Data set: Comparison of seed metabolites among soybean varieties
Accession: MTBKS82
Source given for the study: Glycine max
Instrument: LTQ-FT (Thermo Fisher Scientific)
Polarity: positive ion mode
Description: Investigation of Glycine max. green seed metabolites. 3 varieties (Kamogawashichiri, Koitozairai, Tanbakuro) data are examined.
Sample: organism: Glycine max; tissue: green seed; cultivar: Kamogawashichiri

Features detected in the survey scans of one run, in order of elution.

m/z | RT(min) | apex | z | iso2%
794.578 | 51.35 | 2.2e3 | - | -
376.019 | 51.35 | 1.9e3 | - | -
541.281 | 51.35 | 1.7e3 | - | -
885.556 | 51.35 | 1.0e3 | - | -
1118.551 | 51.35 | 9.5e2 | - | -
309.998 | 51.35 | 9.2e2 | - | -
1119.601 | 51.35 | 9.0e2 | - | -
1103.757 | 51.35 | 8.6e2 | - | -
435.790 | 51.35 | 8.5e2 | - | -
117.589 | 51.35 | 8.5e2 | - | -
1123.779 | 51.40 | 1.7e3 | - | -
1101.634 | 51.40 | 1.6e3 | 1 | -
716.523 | 51.40 | 1.5e3 | 1 | -
1139.475 | 51.40 | 9.6e2 | - | -
1133.657 | 51.40 | 7.9e2 | - | -
540.612 | 51.45 | 2.6e3 | 3 | -
1118.855 | 51.45 | 1.1e3 | - | -
1316.744 | 51.45 | 1.1e3 | - | -
308.001 | 51.49 | 1.4e3 | - | -
724.456 | 51.49 | 9.3e2 | - | -
1101.787 | 51.54 | 2.3e3 | - | -
795.583 | 51.54 | 1.2e3 | - | -
810.874 | 51.54 | 1.2e3 | - | -
699.596 | 51.54 | 1.0e3 | - | -
379.030 | 51.54 | 8.5e2 | - | -
1118.775 | 51.63 | 2.9e3 | 1 | -
1118.816 | 51.63 | 2.3e3 | - | -
1101.607 | 51.63 | 1.2e3 | 1 | -
1118.638 | 51.68 | 2.0e3 | - | -
707.476 | 51.68 | 1.5e3 | - | -
786.601 | 51.68 | 1.1e3 | - | -
1118.599 | 51.68 | 9.4e2 | - | -
1119.864 | 51.68 | 8.3e2 | - | -
551.853 | 51.72 | 1.3e3 | - | -
117.589 | 51.72 | 9.8e2 | - | -
1315.741 | 51.77 | 9.1e2 | - | -
1126.707 | 51.77 | 8.5e2 | - | -
609.267 | 51.82 | 1.5e3 | - | -
777.552 | 51.82 | 1.3e3 | - | -
1119.652 | 51.82 | 9.2e2 | - | -
379.032 | 51.82 | 8.1e2 | - | -
615.498 | 51.86 | 2.2e3 | - | -
551.352 | 51.86 | 1.6e3 | - | -
378.016 | 51.91 | 2.3e3 | - | -
703.510 | 51.91 | 7.8e2 | - | -
599.409 | 51.96 | 6.6e3 | 1 | -
1123.588 | 51.96 | 1.8e3 | - | -
725.515 | 51.96 | 9.8e2 | - | -
309.998 | 52.00 | 9.3e2 | - | -
376.019 | 52.05 | 2.2e3 | - | -
470.358 | 52.05 | 9.7e2 | - | -
1104.706 | 52.10 | 1.5e3 | - | -
609.268 | 52.14 | 1.3e3 | - | -
436.276 | 52.14 | 9.8e2 | - | -
786.601 | 52.14 | 7.6e2 | - | -
1121.732 | 52.28 | 1.2e3 | - | -
1124.789 | 52.28 | 8.7e2 | - | -
1118.691 | 52.33 | 4.5e3 | - | -
609.294 | 52.33 | 2.0e3 | - | -
376.032 | 52.33 | 2.0e3 | 1 | -
376.019 | 52.33 | 2.0e3 | - | -
728.523 | 52.33 | 1.0e3 | - | -
1141.706 | 52.33 | 1.0e3 | - | -
1120.695 | 52.33 | 9.4e2 | - | -
584.418 | 52.38 | 1.4e3 | - | -
382.029 | 52.38 | 1.3e3 | - | -
710.484 | 52.38 | 9.0e2 | - | -
189.015 | 52.38 | 8.4e2 | - | -
391.285 | 52.42 | 1.9e3 | - | -
565.404 | 52.42 | 1.5e3 | - | -
1081.611 | 52.42 | 9.1e2 | - | -
188.017 | 52.42 | 8.6e2 | - | -
583.415 | 52.47 | 1.8e3 | - | -
810.459 | 52.47 | 8.4e2 | - | -
1120.784 | 52.47 | 7.9e2 | - | -
559.353 | 52.52 | 1.0e3 | - | -
873.526 | 52.52 | 1.0e3 | - | -
610.259 | 52.52 | 7.9e2 | - | -
236.185 | 52.56 | 1.4e3 | - | -
1119.636 | 52.56 | 1.1e3 | - | -
1101.612 | 52.61 | 1.4e3 | - | -
236.184 | 52.66 | 3.2e3 | - | -
1123.820 | 52.66 | 1.6e3 | - | -
1102.538 | 52.70 | 1.1e3 | - | -
960.663 | 52.74 | 1.5e3 | 1 | -
376.048 | 52.74 | 1.4e3 | - | -
619.530 | 52.74 | 1.2e3 | - | -
873.556 | 52.74 | 1.0e3 | - | -
188.017 | 52.74 | 9.3e2 | - | -
1103.705 | 52.79 | 3.6e3 | - | -
1123.589 | 52.79 | 2.4e3 | - | -
378.016 | 52.79 | 2.4e3 | - | -
874.584 | 52.79 | 2.2e3 | - | -
435.775 | 52.79 | 1.8e3 | - | -
811.918 | 52.79 | 1.3e3 | - | -
1123.434 | 52.79 | 1.0e3 | - | -
872.528 | 52.84 | 2.7e3 | - | -
1103.754 | 52.84 | 1.1e3 | - | -
727.511 | 52.84 | 9.9e2 | - | -
559.343 | 52.84 | 9.3e2 | - | -
379.030 | 52.84 | 8.1e2 | - | -
871.473 | 52.88 | 2.0e3 | 1 | -
872.502 | 52.88 | 1.2e3 | - | -
1132.705 | 52.88 | 1.2e3 | 1 | -
1120.694 | 52.88 | 1.0e3 | - | -
436.283 | 52.88 | 9.4e2 | - | -
379.038 | 52.92 | 3.6e3 | - | -
1101.534 | 52.92 | 1.4e3 | - | -
1101.607 | 52.92 | 1.1e3 | - | -
686.484 | 52.92 | 8.4e2 | - | -
699.596 | 52.97 | 1.2e3 | - | -
1118.656 | 52.97 | 9.8e2 | - | -
1118.897 | 52.97 | 8.1e2 | - | -
435.775 | 53.01 | 1.6e3 | 2 | -
700.491 | 53.01 | 1.0e3 | - | -
871.599 | 53.05 | 5.6e3 | 1 | -
378.038 | 53.05 | 2.6e3 | 1 | -
435.788 | 53.05 | 1.3e3 | 2 | -
1139.478 | 53.05 | 9.2e2 | - | -
1141.709 | 53.05 | 8.8e2 | - | -
1124.477 | 53.05 | 8.5e2 | - | -
871.554 | 53.10 | 5.6e3 | 1 | -
871.499 | 53.10 | 2.2e3 | - | -
308.001 | 53.10 | 1.3e3 | - | -
872.629 | 53.14 | 3.1e3 | 1 | -
377.041 | 53.14 | 2.2e3 | - | -
1102.581 | 53.14 | 1.4e3 | - | -
728.523 | 53.14 | 9.3e2 | - | -
379.038 | 53.19 | 3.2e3 | 1 | -
871.524 | 53.24 | 4.5e3 | - | -
380.027 | 53.24 | 8.4e2 | - | -
871.452 | 53.28 | 1.0e3 | - | -
304.640 | 53.28 | 9.3e2 | - | -
435.802 | 53.28 | 8.2e2 | - | -
871.626 | 53.33 | 4.6e3 | - | -
1124.708 | 53.33 | 4.3e3 | - | -
1124.593 | 53.33 | 2.1e3 | - | -
1123.864 | 53.33 | 9.5e2 | - | -
810.874 | 53.33 | 9.2e2 | - | -
1119.555 | 53.33 | 8.1e2 | - | -
872.654 | 53.37 | 1.1e3 | - | -
561.830 | 53.37 | 8.9e2 | - | -
378.016 | 53.42 | 2.1e3 | - | -
256.263 | 53.42 | 2.0e3 | - | -
873.608 | 53.42 | 1.5e3 | - | -
235.185 | 53.42 | 1.4e3 | - | -
873.532 | 53.42 | 1.2e3 | - | -
435.781 | 53.46 | 1.5e3 | - | -
435.792 | 53.46 | 9.7e2 | - | -
188.018 | 53.51 | 8.8e2 | - | -
569.806 | 53.51 | 7.7e2 | - | -
711.496 | 53.55 | 8.2e2 | - | -
436.289 | 53.60 | 1.2e3 | - | -
1123.472 | 53.60 | 1.0e3 | - | -
873.557 | 53.65 | 1.3e3 | - | -
309.998 | 53.65 | 9.9e2 | - | -
561.790 | 53.69 | 8.0e2 | - | -
376.019 | 53.74 | 1.8e3 | - | -
1132.708 | 53.74 | 1.5e3 | - | -
726.508 | 53.74 | 1.5e3 | - | -
1141.619 | 53.74 | 1.2e3 | - | -
728.523 | 53.74 | 8.1e2 | - | -
378.016 | 53.78 | 1.9e3 | - | -
377.041 | 53.78 | 1.7e3 | - | -
562.321 | 53.78 | 1.1e3 | - | -
1119.634 | 53.78 | 1.1e3 | - | -
1125.561 | 53.78 | 1.0e3 | - | -
871.433 | 53.78 | 8.2e2 | - | -
1101.608 | 53.83 | 1.1e3 | - | -
680.481 | 53.83 | 1.1e3 | - | -
1140.571 | 53.87 | 1.5e3 | - | -
1135.750 | 53.87 | 1.2e3 | - | -
569.826 | 53.87 | 1.1e3 | 2 | -
1125.515 | 53.87 | 1.0e3 | - | -
1040.481 | 53.92 | 1.3e3 | - | -
1103.755 | 53.92 | 8.5e2 | - | -
1123.707 | 53.96 | 6.4e3 | - | -
378.040 | 53.96 | 2.5e3 | - | -
738.508 | 53.96 | 1.5e3 | - | -
378.009 | 53.96 | 8.3e2 | - | -
1038.484 | 54.00 | 1.5e3 | - | -
1124.823 | 54.00 | 1.2e3 | - | -
1147.757 | 54.00 | 1.1e3 | - | -
1124.786 | 54.00 | 1.1e3 | - | -
810.370 | 54.00 | 1.1e3 | - | -
871.677 | 54.00 | 9.6e2 | - | -
1119.837 | 54.00 | 9.4e2 | - | -
282.282 | 54.04 | 3.5e3 | 1 | -
694.496 | 54.04 | 1.8e3 | - | -
282.285 | 54.08 | 2.3e3 | 1 | -
1126.686 | 54.08 | 2.1e3 | - | -
764.538 | 54.08 | 1.6e3 | - | -
391.284 | 54.08 | 1.4e3 | - | -
282.272 | 54.08 | 1.4e3 | - | -
562.321 | 54.08 | 1.2e3 | - | -
282.287 | 54.08 | 1.0e3 | - | -
1139.525 | 54.08 | 9.4e2 | - | -
1123.554 | 54.12 | 2.8e3 | - | -
897.575 | 54.12 | 9.1e2 | - | -
376.019 | 54.17 | 1.7e3 | - | -
